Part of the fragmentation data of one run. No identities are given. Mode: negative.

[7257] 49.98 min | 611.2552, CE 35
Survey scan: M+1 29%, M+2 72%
Mz = [549.4287, 509.2961, 467.4048, 435.2580];
rel = [13, 55, 100, 1];

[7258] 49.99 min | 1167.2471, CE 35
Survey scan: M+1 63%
Mz = [1149.3047, 1148.3960, 1123.0088, 1118.5396, 1005.9418, 991.9282, 964.1359, 942.2815, 925.3831, 908.3943, 875.4788, 860.7745, 802.2242, 675.3052, 621.6417, 563.1110, 560.1911];
rel = [43, 71, 53, 46, 70, 68, 60, 63, 55, 31, 12, 100, 21, 37, 30, 34, 43];

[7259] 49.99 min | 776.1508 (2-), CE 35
Mz = [758.3587, 746.5755, 745.6759, 739.2794, 732.5047, 731.4053, 714.6058, 712.8827, 658.3983, 657.2795, 656.4440, 625.6945, 614.2962, 613.3050, 606.4992, 600.6129, 581.6251, 389.4136];
rel = [100, 25, 23, 25, 52, 81, 29, 24, 27, 22, 23, 44, 23, 50, 42, 30, 30, 38];

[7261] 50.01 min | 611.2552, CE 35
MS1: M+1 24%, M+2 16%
Mz = [551.3335, 549.3068, 509.3596, 467.3009];
rel = [1, 12, 52, 100];

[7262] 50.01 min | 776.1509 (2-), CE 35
Mz = [758.2745, 757.3370, 744.6968, 732.4125, 731.4293, 714.5958, 683.5600, 641.7885, 631.2906, 614.4855, 613.3858, 605.5428, 602.3762, 596.3007, 483.3670, 412.7311, 406.4067, 358.3260];
rel = [45, 100, 41, 33, 50, 98, 53, 64, 40, 68, 62, 30, 46, 38, 36, 32, 35, 38];

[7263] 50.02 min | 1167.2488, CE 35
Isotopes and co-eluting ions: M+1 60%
Mz = [1149.7179, 1079.0194, 1023.3979, 959.2246, 931.4092, 906.0626, 703.8229, 605.1810, 561.6205];
rel = [87, 32, 55, 84, 100, 17, 75, 90, 13];

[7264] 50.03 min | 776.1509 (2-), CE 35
Mz = [760.0966, 759.1655, 733.0509, 732.1735, 716.9632, 715.3989, 699.0992, 675.2134, 633.3504, 615.2143, 605.3243, 587.2747, 545.2184, 471.0970, 469.1473, 427.2688, 399.4259, 306.9107];
rel = [9, 26, 8, 8, 18, 24, 8, 22, 100, 15, 72, 17, 16, 9, 9, 18, 7, 10];

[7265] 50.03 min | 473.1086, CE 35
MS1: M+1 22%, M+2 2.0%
Mz = [413.2126, 341.1166, 312.2159, 311.1160, 283.0967, 270.0888, 269.0914, 268.0770];
rel = [2, 2, 1, 6, 2, 16, 100, 34];

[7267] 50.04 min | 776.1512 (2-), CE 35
Mz = [759.3577, 735.8080, 732.0074, 715.1547, 675.2024, 647.2744, 633.3087, 631.2313, 615.2214, 605.4969, 600.4227, 587.3682, 586.7365, 563.0483, 469.2469, 453.1440, 427.1957, 307.1900];
rel = [17, 5, 14, 9, 28, 7, 100, 4, 8, 12, 4, 14, 10, 8, 6, 5, 5, 6];

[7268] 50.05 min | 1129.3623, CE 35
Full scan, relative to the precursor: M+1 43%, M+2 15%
Mz = [1111.6515, 1110.4208, 686.4446, 564.6118, 540.6075];
rel = [100, 19, 63, 32, 44];

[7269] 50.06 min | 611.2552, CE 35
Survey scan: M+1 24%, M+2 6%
Mz = [550.3702, 549.3190, 510.3506, 509.3121, 468.2785, 467.3163, 435.3118];
rel = [5, 8, 17, 54, 29, 100, 1];

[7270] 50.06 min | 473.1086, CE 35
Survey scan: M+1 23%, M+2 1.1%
Mz = [413.1783, 341.1840, 312.2011, 311.0698, 283.1345, 270.0883, 269.0869, 268.0934];
rel = [3, 2, 1, 6, 1, 17, 100, 34];

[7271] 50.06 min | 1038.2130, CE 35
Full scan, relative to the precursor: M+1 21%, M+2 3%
Mz = [1019.2440, 994.7906, 993.7784, 992.8962, 949.8799, 948.7684, 931.8120, 862.4780, 766.5413, 545.0822, 518.1623, 517.0791, 476.2496, 475.2956, 474.1640, 473.2338, 433.3492, 414.3669];
rel = [4, 3, 15, 13, 6, 17, 2, 4, 4, 4, 9, 3, 25, 100, 59, 63, 4, 4];

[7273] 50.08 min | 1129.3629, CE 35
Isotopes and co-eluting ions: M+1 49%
Mz = [1111.7249, 1110.8986, 1085.3641, 992.9441, 967.3223, 952.2246, 887.6937, 768.5825, 545.1602];
rel = [100, 59, 21, 69, 19, 43, 81, 41, 15];

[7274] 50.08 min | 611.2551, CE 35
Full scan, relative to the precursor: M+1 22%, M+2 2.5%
Mz = [550.3695, 549.3539, 510.2941, 509.3005, 468.3323, 467.3610, 435.3074];
rel = [3, 7, 15, 49, 21, 100, 2];

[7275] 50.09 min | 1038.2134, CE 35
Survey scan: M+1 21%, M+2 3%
Mz = [996.2555, 994.2091, 993.5901, 978.5486, 950.8091, 949.8636, 915.1647, 862.6276, 732.9619, 659.3706, 517.8655, 476.1711, 475.2139, 474.2121, 473.2513, 432.4567, 431.0267, 405.1851];
rel = [2, 2, 16, 10, 3, 5, 2, 4, 3, 3, 4, 25, 56, 100, 49, 6, 3, 2];

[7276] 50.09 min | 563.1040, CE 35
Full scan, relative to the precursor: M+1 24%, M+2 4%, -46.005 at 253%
Mz = [545.4724, 520.2714, 503.4604, 473.0655, 444.2123, 443.2305, 432.2603, 431.3136, 413.3319, 359.9236, 312.2971, 311.0988, 294.2097, 270.1666, 269.0625];
rel = [2, 1, 8, 2, 1, 3, 24, 18, 1, 2, 3, 4, 1, 68, 100];

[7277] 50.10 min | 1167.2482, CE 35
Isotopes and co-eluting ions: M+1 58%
Mz = [1151.1136, 1150.4756, 1149.4425, 1123.5249, 1073.1824, 992.8292, 991.6917, 901.0294, 885.2561, 683.6699, 621.3401, 606.3391, 605.3701, 563.3557, 550.2742, 545.4803, 534.3106, 527.4420];
rel = [8, 100, 19, 11, 8, 14, 6, 9, 8, 15, 10, 36, 34, 21, 7, 10, 11, 28];

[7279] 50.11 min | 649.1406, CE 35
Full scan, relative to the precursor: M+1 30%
Mz = [630.5211, 607.2155, 606.2218, 605.4261, 589.2219, 588.4815, 575.3829, 571.4651, 515.1685, 511.4888, 505.2953, 487.3935, 474.2230, 473.4094, 472.5137, 467.3735, 450.2002, 271.2047];
rel = [8, 100, 7, 30, 51, 11, 4, 2, 3, 3, 10, 8, 3, 6, 3, 3, 3, 2];

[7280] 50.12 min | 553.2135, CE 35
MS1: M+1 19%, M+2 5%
Mz = [538.5407, 535.3955, 521.2722, 511.6172, 509.1996, 476.1609, 431.0970, 421.1856, 418.2442, 391.1539, 385.2732, 377.3988, 373.4218, 356.0679, 351.2286, 343.1926, 200.8619, 174.8200];
rel = [13, 17, 12, 12, 100, 3, 20, 3, 5, 10, 9, 13, 12, 9, 3, 11, 13, 7];

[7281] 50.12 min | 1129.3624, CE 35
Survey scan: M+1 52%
Mz = [1112.7484, 1111.3701, 1096.7295, 1086.3043, 1053.5729, 986.3524, 950.6838, 948.2946, 932.2762, 774.9819, 612.1539, 566.0309, 472.1583];
rel = [26, 83, 42, 37, 54, 43, 38, 100, 19, 16, 74, 53, 67];

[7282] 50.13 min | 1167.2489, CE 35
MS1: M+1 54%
Mz = [1150.4622, 1149.5399, 1005.5042, 1000.2656, 990.7375, 960.5527, 894.4565, 832.3691, 748.3982, 648.8671, 606.1479, 605.4398, 473.3023];
rel = [100, 12, 38, 22, 30, 37, 44, 50, 10, 23, 7, 15, 52];

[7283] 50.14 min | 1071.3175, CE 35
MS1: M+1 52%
Mz = [1052.4961, 1027.7501, 1026.7615, 1023.7086, 982.5422, 979.7612, 949.9983, 935.3784, 895.4280, 894.4156, 870.5261, 801.4156, 792.9369, 733.6912, 727.0814, 726.0364, 509.2870];
rel = [10, 17, 26, 18, 8, 10, 28, 49, 100, 35, 4, 28, 32, 48, 26, 14, 9];

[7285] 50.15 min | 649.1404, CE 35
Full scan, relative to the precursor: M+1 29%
Mz = [631.4352, 630.4590, 613.5048, 607.3474, 606.3248, 605.1996, 589.3736, 588.4451, 587.4254, 547.1989, 523.1788, 505.2917, 487.5431, 473.4526, 472.1796, 467.4051, 449.3699, 427.2276];
rel = [33, 13, 10, 95, 41, 60, 100, 53, 18, 5, 3, 38, 6, 9, 9, 32, 8, 4];

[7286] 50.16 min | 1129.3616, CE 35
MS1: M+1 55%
Mz = [1112.5865, 1094.9539, 1086.6262, 1070.8982, 1068.8885, 1044.3982, 1028.8649, 874.6793, 805.6075, 744.0735, 686.7360, 649.4681, 568.0955, 504.3146];
rel = [100, 51, 41, 34, 11, 23, 14, 6, 8, 29, 18, 12, 13, 13];

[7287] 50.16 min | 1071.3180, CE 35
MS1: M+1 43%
Mz = [1053.8901, 1052.9094, 1023.6184, 1011.3837, 991.1826, 983.7639, 979.5745, 942.6472, 919.2963, 907.6488, 895.4885, 879.7007, 855.5293, 821.4038, 593.5388, 507.4468, 463.2723, 431.1172];
rel = [28, 95, 60, 16, 29, 22, 16, 17, 23, 41, 100, 15, 32, 21, 16, 22, 16, 28];

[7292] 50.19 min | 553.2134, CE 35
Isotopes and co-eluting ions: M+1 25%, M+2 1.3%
Mz = [536.3574, 523.3291, 522.3561, 510.4523, 498.4295, 493.2230, 492.3787, 474.2605, 464.2079, 447.4349, 421.4297, 399.2159, 383.0842, 342.9531, 312.1456, 283.9924, 157.0472];
rel = [6, 15, 6, 100, 7, 13, 17, 14, 5, 42, 11, 28, 6, 5, 12, 10, 33];

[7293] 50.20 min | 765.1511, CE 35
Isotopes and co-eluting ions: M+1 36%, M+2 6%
Mz = [748.2382, 747.4250, 721.8686, 720.5059, 706.4024, 679.6571, 678.1876, 677.5062, 636.4061, 635.4782, 618.2903, 617.1111, 576.4787];
rel = [3, 2, 14, 1, 1, 1, 100, 27, 5, 1, 15, 4, 1];

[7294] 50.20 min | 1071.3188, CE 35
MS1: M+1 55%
Mz = [1053.5706, 1041.1068, 1028.5392, 895.5990, 892.6677, 891.3317, 790.4402, 682.1793, 630.3229, 455.5461];
rel = [86, 14, 84, 43, 21, 34, 41, 26, 100, 14];

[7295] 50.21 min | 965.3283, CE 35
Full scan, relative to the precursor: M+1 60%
Mz = [947.6373, 946.5301, 933.4991, 932.3461, 922.6285, 921.3613, 920.3778, 904.5826, 879.1420, 802.2039, 665.2251, 664.3515, 611.3622, 609.2167, 474.2667, 473.1238, 288.9923, 269.0416];
rel = [7, 6, 10, 4, 7, 31, 21, 7, 7, 4, 4, 4, 4, 4, 40, 100, 5, 24];

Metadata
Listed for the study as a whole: Petroselinum crispum, blank sample
Instrument: LTQ-FT (Thermo Fisher Scientific)
Run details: tissue: shoot; treatment: cultivation shelf grown; organism: Petroselinum crispum; cultivar: Paramount
Project: LC-MS analysis of parsley
